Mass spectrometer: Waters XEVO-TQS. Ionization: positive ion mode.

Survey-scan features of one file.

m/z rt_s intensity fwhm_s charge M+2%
542.391 573 1.2e7 32 - -
541.943 573 1.2e7 28 - -
571.002 576 1.4e7 38 - -
570.298 579 3.2e7 35 - -
570.362 579 3.1e7 47 - -
569.914 579 3.0e7 38 - -
570.746 579 1.9e7 35 - -
571.322 579 1.5e7 32 - -
571.066 579 1.5e7 25 - -
571.386 579 1.5e7 25 - -
570.874 579 1.5e7 25 - -
569.722 579 1.5e7 22 - -
571.450 579 1.4e7 22 - -
542.199 579 1.4e7 28 - -
571.130 582 1.7e7 25 - -
570.938 582 1.6e7 32 - -
571.258 582 1.6e7 32 - -
570.810 582 1.6e7 25 - -
571.194 582 1.5e7 35 - -
571.514 582 1.2e7 22 - -
842.255 588 1.3e7 13 - -
571.578 588 1.2e7 19 - -
842.127 588 1.1e7 16 - -
842.063 592 1.2e7 16 - -
841.999 592 1.2e7 16 - -
842.511 592 1.1e7 13 - -
753.928 592 1.1e7 19 - -
754.120 592 1.1e7 35 - -
842.319 592 1.0e7 16 - -
753.800 592 9.3e6 13 - -
754.056 595 1.3e7 16 - -
754.184 595 1.2e7 13 - -
754.248 595 1.1e7 38 - -
841.807 595 9.7e6 13 - -
753.864 595 9.6e6 16 - -
768.137 598 1.3e7 19 - -
782.027 601 1.6e7 19 - -
768.329 601 1.3e7 13 - -
782.603 601 1.2e7 13 - -
768.202 601 1.2e7 16 - -
750.920 601 9.0e6 22 - -
782.155 604 1.7e7 22 - -
782.347 604 1.7e7 16 - -
782.283 604 1.6e7 16 - -
781.963 604 1.5e7 19 - -
782.219 604 1.5e7 22 - -
782.539 604 1.4e7 16 - -
781.899 604 1.3e7 16 - -
686.723 604 1.0e7 35 - -
796.172 607 2.1e7 32 - -
796.044 607 1.9e7 32 - -
796.364 607 1.9e7 22 - -
796.300 607 1.9e7 25 - -
795.980 607 1.7e7 25 - -
796.620 607 1.7e7 22 - -
782.091 607 1.6e7 22 - -
782.475 607 1.4e7 16 - -
797.324 607 1.4e7 19 - -
796.748 607 1.3e7 19 - -
797.644 607 1.1e7 13 - -
536.823 607 1.1e7 51 - -
537.015 607 1.1e7 57 - -
686.787 607 9.8e6 180 - -
796.108 611 2.0e7 28 - -
796.556 611 1.9e7 22 - -
796.428 611 1.8e7 28 - -
796.236 611 1.8e7 28 - -
796.492 611 1.7e7 22 - -
795.916 611 1.6e7 25 - -
795.852 611 1.5e7 22 - -
809.933 611 1.4e7 25 - -
809.869 611 1.3e7 25 - -
797.516 611 1.3e7 22 - -
796.684 611 1.3e7 22 - -
796.812 611 1.2e7 16 - -
797.708 611 1.2e7 16 - -
795.788 611 1.1e7 16 - -
797.068 611 1.0e7 16 - -
686.531 611 9.8e6 82 - -
810.253 614 1.6e7 25 - -
810.637 614 1.6e7 16 - -
810.125 614 1.5e7 22 - -
810.573 614 1.4e7 19 - -
796.876 614 1.3e7 16 - -
809.805 614 1.2e7 13 - -
622.206 614 1.1e7 41 - -
810.701 614 1.1e7 16 - -
810.765 614 1.1e7 16 - -
537.079 614 1.1e7 38 - -
797.452 614 1.0e7 13 - -
810.317 617 1.7e7 35 - -
809.997 617 1.6e7 22 - -
810.061 617 1.6e7 38 - -
810.381 617 1.6e7 28 - -
810.445 617 1.5e7 25 - -
750.664 617 9.9e6 51 - -
810.189 620 1.6e7 22 - -
824.334 620 1.2e7 25 - -
824.398 620 1.1e7 22 - -
824.078 620 1.1e7 32 - -
810.829 620 1.0e7 13 - -
823.950 620 1.0e7 16 - -
823.886 620 1.0e7 19 - -
570.746 620 9.4e6 13 - -
489.779 620 9.1e6 44 - -
824.270 623 1.3e7 22 - -
824.142 623 1.2e7 25 - -
824.462 623 1.1e7 25 - -
709.637 623 1.0e7 76 - -
489.843 626 9.5e6 16 - -
666.177 626 9.2e6 19 - -
824.206 630 1.2e7 28 - -
686.595 630 9.7e6 51 - -
621.950 633 1.1e7 82 - -
709.573 633 9.4e6 25 - -
534.199 633 9.1e6 57 - -
536.119 636 1.3e7 183 - -
536.759 636 9.8e6 41 - -
533.943 639 1.0e7 25 - -
612.029 642 1.4e7 288 - -
533.687 642 9.6e6 28 - -
536.375 642 9.5e6 35 - -
621.886 642 9.1e6 16 - -
535.479 645 1.5e7 225 - -
536.247 645 1.1e7 165 - -
832.719 645 9.3e6 16 - -
535.991 649 1.7e7 215 - -
535.415 649 1.3e7 215 - -
535.351 649 1.1e7 174 - -
536.311 649 9.3e6 70 - -
536.183 652 1.2e7 199 - -
536.951 652 1.1e7 95 - -
710.149 652 9.3e6 19 - -
535.799 664 1.6e7 240 - -
666.113 668 9.0e6 32 - -
326.502 674 1.1e7 218 - -
533.879 674 9.2e6 22 - -
831.439 677 1.1e7 25 - -
831.887 677 1.1e7 120 - -
536.055 680 1.6e7 247 - -
389.035 680 1.0e7 158 - -
402.476 683 1.1e7 63 - -
612.285 683 9.1e6 25 - -
388.843 683 9.1e6 130 - -
686.531 683 9.1e6 139 - -
832.783 683 8.8e6 32 - -
710.149 683 7.9e6 16 - -
686.851 687 1.0e7 82 - -
831.823 687 9.8e6 108 - -
571.322 687 9.3e6 35 - -
832.079 687 9.1e6 57 - -
533.815 690 8.8e6 35 - -
709.637 693 1.0e7 19 - -
612.157 696 1.2e7 253 - -
609.213 696 1.0e7 165 - -
541.879 696 9.0e6 41 - -
542.199 699 1.2e7 54 - -
612.221 699 1.1e7 130 - -
686.915 699 1.1e7 16 - -
541.943 699 1.0e7 32 - -
334.759 702 1.1e7 101 - -
686.595 702 9.0e6 32 - -
831.375 702 8.5e6 38 - -
686.467 706 1.0e7 38 - -
571.194 706 9.0e6 19 - -
832.655 706 8.7e6 32 - -
401.644 709 1.1e7 180 - -
570.810 709 9.6e6 28 - -
832.015 709 9.2e6 51 - -
832.207 709 8.7e6 85 - -
571.386 709 8.6e6 32 - -
430.254 712 1.0e7 63 - -
389.291 712 9.2e6 108 - -
571.258 712 8.2e6 76 - -
389.163 715 1.0e7 174 - -
570.746 715 9.9e6 79 - -
363.177 715 8.7e6 19 - -
831.567 718 1.0e7 73 - -
335.207 718 8.0e6 25 - -
542.455 721 9.1e6 146 - -
542.519 721 8.3e6 85 - -
750.664 725 9.4e6 76 - -
750.728 725 9.2e6 82 - -
429.998 725 8.7e6 73 - -
430.062 728 1.1e7 130 - -
686.467 728 8.7e6 28 - -
686.723 731 9.2e6 193 - -
430.382 731 7.9e6 28 - -
402.540 737 1.1e7 51 - -
388.971 737 8.9e6 123 - -
751.048 737 7.8e6 16 - -
334.951 737 7.6e6 54 - -
325.798 740 1.1e7 187 - -
750.856 740 1.0e7 101 - -
571.130 740 8.9e6 60 - -
388.715 743 1.0e7 89 - -
750.984 743 9.9e6 47 - -
460.593 743 9.5e6 152 - -
335.143 747 8.0e6 70 - -
750.920 750 9.3e6 63 - -
751.112 750 8.3e6 54 - -
90.963 750 7.0e6 28 - -
569.722 756 7.9e6 28 - -
571.322 759 8.6e6 19 - -
571.194 762 8.3e6 114 - -
750.600 766 9.1e6 57 - -
750.792 769 1.0e7 54 - -
686.211 772 1.0e7 85 - -
750.536 772 9.6e6 32 - -
612.285 772 7.7e6 28 - -
513.525 775 8.2e6 22 - -
267.681 778 9.8e6 82 - -
402.540 781 9.2e6 38 - -
430.318 781 9.2e6 73 - -
335.207 781 8.6e6 28 - -
686.403 785 8.2e6 73 - -
686.851 788 8.6e6 111 - -
408.173 794 7.6e6 25 - -
686.787 797 1.0e7 92 - -
758.985 797 9.1e6 32 - -
570.746 797 8.8e6 66 - -
536.119 800 8.9e6 54 - -
541.879 800 8.5e6 95 - -
686.339 800 8.0e6 44 - -
570.810 800 7.9e6 35 - -
759.497 800 7.8e6 25 - -
759.177 807 9.8e6 41 - -
571.066 810 9.6e6 25 - -
569.722 813 9.3e6 28 - -
335.079 816 7.9e6 16 - -
388.715 823 9.0e6 70 - -
571.258 823 8.2e6 76 - -
571.386 823 8.0e6 47 - -
268.513 823 7.7e6 19 - -
760.009 823 7.3e6 22 - -
429.998 826 8.7e6 44 - -
430.318 826 8.4e6 25 - -
389.291 826 8.4e6 44 - -
571.130 826 7.3e6 19 - -
199.132 829 8.1e6 16 - -
488.563 832 8.8e6 60 - -
687.043 832 8.4e6 92 - -
686.595 835 8.9e6 98 - -
429.870 835 8.4e6 51 - -
759.113 835 8.3e6 28 - -
98.132 835 8.2e6 60 - -
198.812 838 1.1e7 47 - -
97.876 838 9.5e6 44 - -
686.531 838 7.7e6 32 - -
686.467 848 8.6e6 85 - -
429.998 848 8.4e6 28 - -
569.722 848 7.4e6 51 - -
335.207 854 7.3e6 35 - -
363.113 857 8.9e6 35 - -
759.049 864 9.2e6 85 - -
759.945 864 8.1e6 16 - -
686.979 864 7.9e6 32 - -
199.068 873 9.0e6 60 - -
488.563 873 8.8e6 35 - -
363.177 883 7.8e6 16 - -
